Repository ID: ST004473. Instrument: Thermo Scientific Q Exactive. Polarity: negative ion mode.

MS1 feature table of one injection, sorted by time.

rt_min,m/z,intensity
13.83,106.041,8.2e5
13.83,78.982,4.7e5
13.83,198.983,3.0e5
13.83,352.146,2.4e5
13.89,78.936,6.0e5
13.89,194.859,5.0e5
13.94,120.035,3.4e5
13.97,96.998,4.4e5
14.00,211.001,5.1e5
14.00,98.967,2.4e5
14.00,125.900,2.2e5
14.03,237.989,3.9e5
14.03,148.044,2.4e5
14.06,423.030,4.8e5
14.08,147.030,5.7e5
14.08,346.987,2.9e5
14.17,132.946,4.7e5
14.40,324.083,3.2e5
14.40,362.039,2.6e5
14.42,136.024,3.9e5
14.45,244.059,7.8e5
14.45,378.013,6.1e5
14.45,242.199,2.8e5
14.48,218.035,4.3e5
14.48,425.146,3.5e5
14.48,463.102,2.1e5
14.54,182.059,4.2e5
14.54,241.959,2.8e5
14.56,122.985,4.3e5
14.56,148.044,2.0e5
14.56,125.900,2.0e5
14.59,337.001,3.6e5
14.62,98.967,2.3e5
14.68,96.999,6.2e5
14.73,96.939,8.2e5
14.82,96.939,7.8e5
14.99,97.000,7.3e5
15.01,97.006,2.2e5
15.02,125.900,2.0e5
15.07,106.041,4.1e5
15.08,74.025,6.6e5
15.08,98.967,2.1e5
15.10,97.000,6.5e5
15.11,97.006,2.1e5
15.12,96.999,5.6e5
15.14,97.000,6.2e5
15.15,74.025,6.2e5
15.15,119.017,1.4e6
15.16,96.933,2.1e5
15.22,97.001,5.1e5
15.22,194.906,9.8e5
15.22,74.025,5.5e5
15.24,96.939,5.9e5
15.28,97.001,3.2e5
15.31,74.025,4.8e5
15.32,96.939,6.0e5
15.35,96.999,4.0e5
15.38,97.000,6.0e5
15.38,96.939,4.8e5
15.41,106.041,3.9e5
15.41,74.025,5.3e5
15.42,132.868,5.9e5
15.42,97.000,5.7e5
15.42,134.865,3.9e5
15.46,74.025,5.3e5
15.47,96.940,5.1e5
15.49,74.025,5.7e5
15.50,97.000,6.2e5
15.51,97.001,5.1e5
15.51,134.047,3.3e5
15.52,114.936,5.1e5
15.54,96.938,4.1e5
15.55,74.025,5.5e5
15.59,96.933,2.1e5
15.60,97.001,5.9e5
15.61,125.900,2.6e5
15.62,96.939,6.4e5
15.63,74.025,5.4e5
15.64,123.902,7.0e5
15.64,97.006,2.3e5
15.67,97.001,7.3e5
15.67,74.025,5.4e5
15.67,96.933,2.5e5
15.69,97.000,8.1e5
15.69,97.006,2.5e5
15.70,74.025,5.4e5
15.71,96.939,8.4e5
15.71,96.933,2.7e5
15.72,96.940,7.0e5
15.74,74.025,5.3e5
15.74,97.001,7.5e5
15.75,96.934,2.8e5
15.76,97.000,9.0e5
15.77,97.006,2.8e5
15.77,96.932,2.0e5
15.78,97.000,8.6e5
15.79,96.939,8.7e5
15.80,97.000,9.1e5
15.81,96.932,2.1e5
15.81,96.933,3.1e5
